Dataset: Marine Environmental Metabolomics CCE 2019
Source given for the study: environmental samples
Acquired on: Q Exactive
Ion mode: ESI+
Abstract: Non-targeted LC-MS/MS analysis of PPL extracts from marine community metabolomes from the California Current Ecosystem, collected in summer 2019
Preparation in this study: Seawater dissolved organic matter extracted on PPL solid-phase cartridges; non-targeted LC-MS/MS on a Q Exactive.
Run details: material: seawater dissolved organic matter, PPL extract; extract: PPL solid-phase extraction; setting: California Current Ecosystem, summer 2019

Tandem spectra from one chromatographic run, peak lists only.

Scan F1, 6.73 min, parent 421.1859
# mass/charge	rel_int %
107.0858	53
109.0652	54
119.0858	51
173.0958	51
229.1222	48
269.1189	50
283.1343	67
297.1498	55
325.1445	52
343.1555	64
357.1706	72
385.1613	51
403.1727	84
421.1904	100

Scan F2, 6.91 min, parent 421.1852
# mass/charge	rel_int %
93.0702	34
173.0964	34
209.1327	34
241.1225	38
255.1372	43
283.1328	42
297.1485	41
311.1282	34
325.1430	43
329.1390	35
343.1543	50
371.1492	35
403.1735	48
421.1899	100

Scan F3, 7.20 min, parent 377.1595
# mass/charge	rel_int %
93.0703	38
119.0858	40
157.1009	38
211.1119	41
257.1172	38
271.1328	37
299.1280	42
299.1641	53
317.1389	38
327.1597	35
331.1904	36
359.1481	46
359.1853	72
377.1573	100

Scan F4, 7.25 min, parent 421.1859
# mass/charge	rel_int %
107.0860	37
119.0855	39
135.0806	38
145.1010	40
171.1165	39
211.1115	35
255.1379	41
283.1330	39
297.1487	48
311.1280	37
325.1432	40
343.1541	54
403.1712	44
421.1896	100

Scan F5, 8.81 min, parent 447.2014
# mass/charge	rel_int %
81.0704	26
93.0704	26
95.0496	27
95.0860	26
107.0859	38
109.0652	33
119.0858	31
121.1015	26
135.0805	25
145.1010	33
157.1014	27
171.1168	29
173.0964	24
447.1985	100

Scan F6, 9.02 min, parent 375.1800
# mass/charge	rel_int %
107.0859	32
133.1015	30
145.1013	28
155.1066	29
255.1379	35
269.1543	32
283.1331	29
297.1490	38
301.1017	30
325.1440	28
343.1133	28
343.1550	29
357.2086	31
375.1788	100

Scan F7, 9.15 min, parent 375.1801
# mass/charge	rel_int %
119.0857	38
135.0809	36
159.0804	32
159.1173	33
241.1220	38
255.1385	38
269.1539	42
283.1327	38
297.1484	47
297.1848	34
315.1589	42
343.1536	49
357.2062	60
375.1784	100

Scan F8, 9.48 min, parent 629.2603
# mass/charge	rel_int %
93.0706	16
95.0499	21
105.0704	15
119.0859	16
121.1016	16
133.1016	14
135.0808	15
145.1014	19
157.1016	13
159.1173	12
161.0961	20
173.0965	13
585.2745	22
629.2580	100

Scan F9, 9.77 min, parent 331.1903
# mass/charge	rel_int %
81.0706	36
107.0860	38
109.0651	34
133.1013	38
145.1012	30
161.0959	29
197.1327	30
211.1123	29
271.1334	40
271.1695	37
285.1852	35
299.1648	29
313.1799	50
331.1903	100

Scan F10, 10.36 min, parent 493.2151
# mass/charge	rel_int %
81.0704	35
93.0703	31
95.0860	34
105.0703	26
107.0861	34
109.1016	31
119.0859	34
121.1014	28
131.0855	23
133.1013	28
159.1167	22
392.1675	29
434.1786	32
493.2081	100
